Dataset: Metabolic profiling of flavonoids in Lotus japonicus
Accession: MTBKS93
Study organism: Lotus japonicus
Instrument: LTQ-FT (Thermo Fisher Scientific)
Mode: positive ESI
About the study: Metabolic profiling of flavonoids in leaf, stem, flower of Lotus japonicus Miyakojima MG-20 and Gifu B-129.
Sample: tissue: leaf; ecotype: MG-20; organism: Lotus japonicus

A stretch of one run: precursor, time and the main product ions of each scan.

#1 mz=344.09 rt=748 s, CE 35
m/z (Th) | rel. int.
:--- | :---
198.13 | 5
215.04 | 100
215.99 | 10
237.13 | 6
292.08 | 4
299.14 | 7
325.46 | 5
326.12 | 70
327.06 | 63
328.02 | 7

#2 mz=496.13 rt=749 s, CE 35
m/z (Th) | rel. int.
:--- | :---
193.09 | 22
322.06 | 100
323.10 | 10
367.09 | 78
368.17 | 9

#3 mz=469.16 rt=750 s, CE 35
m/z (Th) | rel. int.
:--- | :---
156.20 | 5
219.17 | 5
235.28 | 12
322.09 | 100
363.89 | 7
371.06 | 4
377.14 | 15
386.24 | 4
387.99 | 6
421.95 | 6
422.90 | 11
424.00 | 6
428.14 | 5
447.43 | 4
448.47 | 5
449.98 | 26
451.10 | 16
452.07 | 10

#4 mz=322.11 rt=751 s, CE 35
m/z (Th) | rel. int.
:--- | :---
158.03 | 7
176.01 | 13
193.07 | 100
194.11 | 7
233.06 | 6
304.14 | 5

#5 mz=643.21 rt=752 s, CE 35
m/z (Th) | rel. int.
:--- | :---
193.09 | 7
322.06 | 100

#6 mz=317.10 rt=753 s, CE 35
m/z (Th) | rel. int.
:--- | :---
170.04 | 100

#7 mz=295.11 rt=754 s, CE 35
m/z (Th) | rel. int.
:--- | :---
148.01 | 15
249.05 | 100
250.04 | 15

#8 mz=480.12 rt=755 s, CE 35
m/z (Th) | rel. int.
:--- | :---
332.98 | 100
439.98 | 4

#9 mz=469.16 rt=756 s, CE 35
m/z (Th) | rel. int.
:--- | :---
321.20 | 15
322.17 | 100
333.25 | 14
346.10 | 7
363.16 | 19
363.99 | 44
365.04 | 7
377.18 | 17
386.05 | 16
388.04 | 9
396.21 | 9
421.91 | 8
423.02 | 13
423.95 | 11
449.22 | 20
450.09 | 57
451.03 | 26
452.08 | 35

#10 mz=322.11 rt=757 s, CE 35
m/z (Th) | rel. int.
:--- | :---
158.03 | 5
176.17 | 10
193.04 | 100
194.07 | 5
304.13 | 5

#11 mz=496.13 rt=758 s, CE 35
m/z (Th) | rel. int.
:--- | :---
193.07 | 24
322.07 | 100
323.20 | 10
347.91 | 13
348.96 | 5
367.09 | 78
368.16 | 9

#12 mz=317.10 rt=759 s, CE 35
m/z (Th) | rel. int.
:--- | :---
170.03 | 100

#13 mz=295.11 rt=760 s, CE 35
m/z (Th) | rel. int.
:--- | :---
148.16 | 13
249.01 | 100
250.00 | 16

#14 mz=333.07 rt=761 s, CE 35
m/z (Th) | rel. int.
:--- | :---
170.02 | 4
186.08 | 18
260.89 | 100
261.91 | 5
287.22 | 5
314.25 | 6
314.97 | 74
316.05 | 7

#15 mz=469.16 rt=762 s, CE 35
m/z (Th) | rel. int.
:--- | :---
219.22 | 16
235.24 | 18
321.07 | 17
322.10 | 89
332.81 | 11
363.35 | 13
363.96 | 30
376.88 | 26
378.14 | 13
396.10 | 46
405.28 | 13
411.71 | 11
423.04 | 39
424.24 | 23
449.24 | 14
450.04 | 100
450.99 | 43
451.91 | 27

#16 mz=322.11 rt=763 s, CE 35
m/z (Th) | rel. int.
:--- | :---
158.09 | 5
176.03 | 12
193.09 | 100
194.10 | 6
233.04 | 5
304.10 | 6

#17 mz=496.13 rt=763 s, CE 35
m/z (Th) | rel. int.
:--- | :---
193.09 | 21
322.13 | 100
323.11 | 14
347.96 | 5
367.10 | 81
368.18 | 10

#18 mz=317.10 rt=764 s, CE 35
m/z (Th) | rel. int.
:--- | :---
169.98 | 100

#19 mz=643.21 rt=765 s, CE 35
m/z (Th) | rel. int.
:--- | :---
193.05 | 8
322.10 | 100

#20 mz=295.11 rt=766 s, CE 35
m/z (Th) | rel. int.
:--- | :---
148.03 | 15
249.08 | 100
250.05 | 14

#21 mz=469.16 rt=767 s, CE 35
m/z (Th) | rel. int.
:--- | :---
322.09 | 100
450.93 | 6

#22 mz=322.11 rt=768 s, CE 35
m/z (Th) | rel. int.
:--- | :---
158.02 | 6
176.04 | 12
193.08 | 100
194.15 | 7
304.14 | 6

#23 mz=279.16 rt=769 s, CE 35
m/z (Th) | rel. int.
:--- | :---
86.17 | 5
132.06 | 80
148.04 | 100
204.97 | 4

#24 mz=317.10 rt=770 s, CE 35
m/z (Th) | rel. int.
:--- | :---
170.08 | 100

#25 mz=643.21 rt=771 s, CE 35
m/z (Th) | rel. int.
:--- | :---
193.09 | 7
322.10 | 100

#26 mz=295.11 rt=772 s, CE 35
m/z (Th) | rel. int.
:--- | :---
148.05 | 67
249.03 | 100
250.03 | 15

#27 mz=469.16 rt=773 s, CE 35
m/z (Th) | rel. int.
:--- | :---
156.08 | 4
322.09 | 100
452.20 | 5

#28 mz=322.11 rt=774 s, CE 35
m/z (Th) | rel. int.
:--- | :---
158.14 | 8
176.11 | 13
193.09 | 100
194.11 | 8
233.04 | 6
304.15 | 5

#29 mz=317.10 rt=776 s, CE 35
m/z (Th) | rel. int.
:--- | :---
170.04 | 100

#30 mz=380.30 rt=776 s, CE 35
m/z (Th) | rel. int.
:--- | :---
233.12 | 4
249.03 | 50
310.12 | 15
310.97 | 40
311.93 | 100
313.01 | 15

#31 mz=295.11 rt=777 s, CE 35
m/z (Th) | rel. int.
:--- | :---
148.07 | 20
249.08 | 100
250.03 | 15

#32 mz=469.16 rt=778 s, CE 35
m/z (Th) | rel. int.
:--- | :---
156.05 | 11
175.19 | 13
221.06 | 47
235.23 | 8
321.02 | 36
322.08 | 25
363.06 | 7
364.08 | 9
377.01 | 13
395.97 | 28
421.90 | 13
422.94 | 10
423.98 | 8
431.77 | 6
434.07 | 6
449.92 | 100
451.02 | 21
452.00 | 23

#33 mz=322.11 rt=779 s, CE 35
m/z (Th) | rel. int.
:--- | :---
158.06 | 6
176.06 | 11
193.04 | 100
194.05 | 6
304.06 | 6

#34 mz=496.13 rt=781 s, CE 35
m/z (Th) | rel. int.
:--- | :---
193.14 | 28
322.07 | 100
323.18 | 9
367.05 | 87
368.11 | 8

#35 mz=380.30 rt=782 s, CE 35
m/z (Th) | rel. int.
:--- | :---
173.13 | 5
249.04 | 85
250.01 | 5
309.97 | 11
310.97 | 43
311.96 | 100
312.96 | 10

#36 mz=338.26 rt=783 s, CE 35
m/z (Th) | rel. int.
:--- | :---
132.09 | 100
133.10 | 6
207.04 | 77
208.01 | 4

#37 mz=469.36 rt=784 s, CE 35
m/z (Th) | rel. int.
:--- | :---
175.06 | 13
221.22 | 53
235.36 | 15
320.05 | 22
321.06 | 100
322.06 | 16
322.93 | 14
335.10 | 10
336.96 | 22
338.09 | 20
338.98 | 27
423.90 | 33
424.97 | 21
433.02 | 10
450.04 | 18
451.23 | 23
452.13 | 11
453.04 | 12

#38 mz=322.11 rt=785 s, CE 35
m/z (Th) | rel. int.
:--- | :---
132.08 | 8
158.01 | 6
176.09 | 13
193.05 | 100
194.11 | 6
233.02 | 4
304.12 | 7

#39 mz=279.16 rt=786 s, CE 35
m/z (Th) | rel. int.
:--- | :---
86.17 | 5
130.06 | 5
132.12 | 74
148.02 | 100
204.85 | 5
237.00 | 4

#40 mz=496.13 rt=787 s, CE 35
m/z (Th) | rel. int.
:--- | :---
193.09 | 22
322.06 | 100
323.09 | 12
367.04 | 82
368.16 | 10

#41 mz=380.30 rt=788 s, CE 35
m/z (Th) | rel. int.
:--- | :---
173.15 | 4
249.07 | 100
310.97 | 13
311.93 | 31

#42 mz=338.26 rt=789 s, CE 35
m/z (Th) | rel. int.
:--- | :---
132.09 | 100
133.06 | 6
207.07 | 65
208.06 | 5

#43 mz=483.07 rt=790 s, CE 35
m/z (Th) | rel. int.
:--- | :---
333.88 | 6
335.00 | 100
336.06 | 5
440.97 | 5
441.89 | 12

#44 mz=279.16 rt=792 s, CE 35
m/z (Th) | rel. int.
:--- | :---
86.03 | 7
132.12 | 80
147.95 | 100
149.10 | 5
204.84 | 11
237.02 | 10
238.99 | 5

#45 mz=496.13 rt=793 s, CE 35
m/z (Th) | rel. int.
:--- | :---
193.09 | 24
322.10 | 100
323.15 | 12
367.09 | 83
368.18 | 9

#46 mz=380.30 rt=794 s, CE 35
m/z (Th) | rel. int.
:--- | :---
172.99 | 5
249.05 | 100
250.07 | 5
309.91 | 5
310.92 | 17
311.95 | 45
313.11 | 5

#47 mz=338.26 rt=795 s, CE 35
m/z (Th) | rel. int.
:--- | :---
132.07 | 100
133.09 | 6
207.09 | 68
208.14 | 5

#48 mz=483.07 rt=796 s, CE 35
m/z (Th) | rel. int.
:--- | :---
334.93 | 100
335.94 | 5
441.03 | 6
441.93 | 17

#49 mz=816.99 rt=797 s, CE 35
m/z (Th) | rel. int.
:--- | :---
242.21 | 5
344.02 | 9
346.05 | 14
348.12 | 6
437.94 | 47
438.99 | 11
439.99 | 100
440.97 | 13
442.02 | 41
444.01 | 4
456.95 | 5
457.66 | 7
459.51 | 4
532.02 | 5
533.95 | 14
536.05 | 5
619.05 | 5

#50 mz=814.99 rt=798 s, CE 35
m/z (Th) | rel. int.
:--- | :---
242.23 | 12
343.95 | 16
345.91 | 19
437.97 | 100
438.96 | 16
439.98 | 99
440.99 | 10
442.04 | 22
455.49 | 15
457.10 | 7
457.77 | 8
532.02 | 20
533.01 | 5
534.00 | 13
617.10 | 4
619.16 | 5

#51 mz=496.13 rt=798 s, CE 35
m/z (Th) | rel. int.
:--- | :---
193.08 | 24
322.06 | 100
323.18 | 12
349.14 | 6
367.08 | 85
368.10 | 8

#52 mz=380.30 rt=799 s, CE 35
m/z (Th) | rel. int.
:--- | :---
249.10 | 48
309.96 | 14
310.94 | 43
311.92 | 100
312.94 | 14

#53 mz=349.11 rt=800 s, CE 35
m/z (Th) | rel. int.
:--- | :---
135.99 | 5
185.16 | 5
186.89 | 7
215.96 | 5
259.38 | 6
260.06 | 41
273.45 | 5
274.12 | 10
275.03 | 7
285.86 | 5
287.12 | 50
287.82 | 44
303.27 | 28
303.94 | 20
305.87 | 100
317.13 | 34
318.13 | 5
331.09 | 7

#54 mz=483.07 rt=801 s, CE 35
m/z (Th) | rel. int.
:--- | :---
334.96 | 100
335.94 | 6
441.13 | 8
442.00 | 21

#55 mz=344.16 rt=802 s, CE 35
m/z (Th) | rel. int.
:--- | :---
165.03 | 6
194.96 | 8
268.95 | 8
294.90 | 100
326.08 | 9
326.83 | 46

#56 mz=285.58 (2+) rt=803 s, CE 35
m/z (Th) | rel. int.
:--- | :---
130.05 | 72
152.05 | 10
170.01 | 23
212.13 | 13
212.82 | 7
221.21 | 23
228.16 | 34
239.09 | 21
240.35 | 7
245.14 | 8
254.17 | 49
267.11 | 17
277.19 | 100
312.09 | 73
313.17 | 8
423.24 | 7
441.10 | 54
442.15 | 15

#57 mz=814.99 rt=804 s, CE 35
m/z (Th) | rel. int.
:--- | :---
242.12 | 10
343.95 | 16
346.14 | 15
437.90 | 100
439.07 | 19
439.96 | 92
440.94 | 9
442.04 | 14
455.45 | 15
457.47 | 9
531.94 | 17
532.98 | 5
533.95 | 9
617.08 | 4
619.10 | 9

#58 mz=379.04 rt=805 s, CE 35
m/z (Th) | rel. int.
:--- | :---
309.89 | 100
310.93 | 12
312.03 | 30

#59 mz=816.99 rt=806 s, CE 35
m/z (Th) | rel. int.
:--- | :---
242.05 | 8
244.08 | 5
343.96 | 13
346.05 | 18
348.04 | 4
437.89 | 46
438.88 | 7
439.95 | 100
441.01 | 14
442.05 | 38
457.51 | 10
531.95 | 7
533.96 | 14
535.86 | 5
619.14 | 5

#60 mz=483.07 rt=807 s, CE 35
m/z (Th) | rel. int.
:--- | :---
334.97 | 100
335.99 | 6
442.00 | 9

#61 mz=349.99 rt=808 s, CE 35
m/z (Th) | rel. int.
:--- | :---
259.85 | 23
263.05 | 4
287.59 | 55
288.94 | 78
305.81 | 100
306.78 | 5

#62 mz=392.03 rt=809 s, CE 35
m/z (Th) | rel. int.
:--- | :---
149.00 | 100
150.12 | 7
166.98 | 19
260.78 | 18
278.91 | 39
373.05 | 4
374.13 | 8

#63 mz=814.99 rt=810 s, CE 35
m/z (Th) | rel. int.
:--- | :---
242.11 | 11
341.96 | 5
343.91 | 16
346.00 | 16
437.96 | 100
438.97 | 14
439.94 | 98
440.97 | 12
441.98 | 21
455.57 | 9
457.52 | 9
531.97 | 15
533.97 | 16
535.97 | 5
617.16 | 5
738.82 | 5

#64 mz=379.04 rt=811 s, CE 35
m/z (Th) | rel. int.
:--- | :---
309.91 | 100
310.90 | 14
311.93 | 30

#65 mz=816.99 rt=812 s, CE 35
m/z (Th) | rel. int.
:--- | :---
242.19 | 5
343.97 | 10
346.00 | 19
348.00 | 6
437.94 | 50
438.99 | 6
439.97 | 100
440.97 | 20
441.99 | 41
443.03 | 5
443.98 | 4
457.55 | 8
532.05 | 5
533.92 | 14
535.91 | 6
619.13 | 6

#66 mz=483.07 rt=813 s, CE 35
m/z (Th) | rel. int.
:--- | :---
334.97 | 100
336.01 | 5
441.16 | 4
441.96 | 9

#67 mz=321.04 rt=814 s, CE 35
m/z (Th) | rel. int.
:--- | :---
193.12 | 25
213.10 | 8
230.95 | 17
258.26 | 11
258.93 | 100
259.94 | 11
274.89 | 98
275.88 | 11
302.92 | 25

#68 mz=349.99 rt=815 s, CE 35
m/z (Th) | rel. int.
:--- | :---
259.83 | 23
287.13 | 20
287.79 | 36
288.95 | 100
290.89 | 4
305.86 | 86

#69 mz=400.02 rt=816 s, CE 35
m/z (Th) | rel. int.
:--- | :---
251.15 | 28
252.14 | 16
293.10 | 30
294.06 | 45
306.13 | 23
337.06 | 68
338.03 | 45
339.09 | 16
353.00 | 26
353.90 | 19
354.92 | 29
355.86 | 17
378.93 | 19
380.41 | 42
381.03 | 85
382.07 | 100
383.18 | 17
390.39 | 19

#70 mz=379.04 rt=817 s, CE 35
m/z (Th) | rel. int.
:--- | :---
309.95 | 100
310.96 | 13
311.97 | 28

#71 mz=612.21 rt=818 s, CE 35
m/z (Th) | rel. int.
:--- | :---
195.24 | 11
196.19 | 5
235.25 | 5
365.17 | 7
366.24 | 11
368.27 | 8
369.30 | 9
397.27 | 39
398.24 | 100
399.32 | 16
436.17 | 8
437.21 | 15
448.20 | 41
449.19 | 89
450.28 | 14
578.22 | 34
579.27 | 8
593.23 | 5

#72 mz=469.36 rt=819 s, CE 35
m/z (Th) | rel. int.
:--- | :---
235.25 | 85
305.10 | 11
320.95 | 64
322.03 | 24
335.02 | 23
350.88 | 100
351.80 | 20
353.07 | 18
395.34 | 19
406.88 | 20
408.83 | 20
423.00 | 13
425.04 | 18
427.47 | 12
432.99 | 16
450.96 | 33
452.14 | 26
453.04 | 25

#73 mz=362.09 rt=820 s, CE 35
m/z (Th) | rel. int.
:--- | :---
136.02 | 100
137.05 | 8
298.93 | 7
300.95 | 5
321.08 | 6
344.94 | 4

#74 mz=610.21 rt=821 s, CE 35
m/z (Th) | rel. int.
:--- | :---
195.11 | 11
236.24 | 7
365.22 | 11
366.30 | 5
368.18 | 13
397.26 | 99
398.23 | 27
399.21 | 5
436.08 | 11
448.20 | 100
449.30 | 25
577.26 | 26
578.28 | 10
591.47 | 5
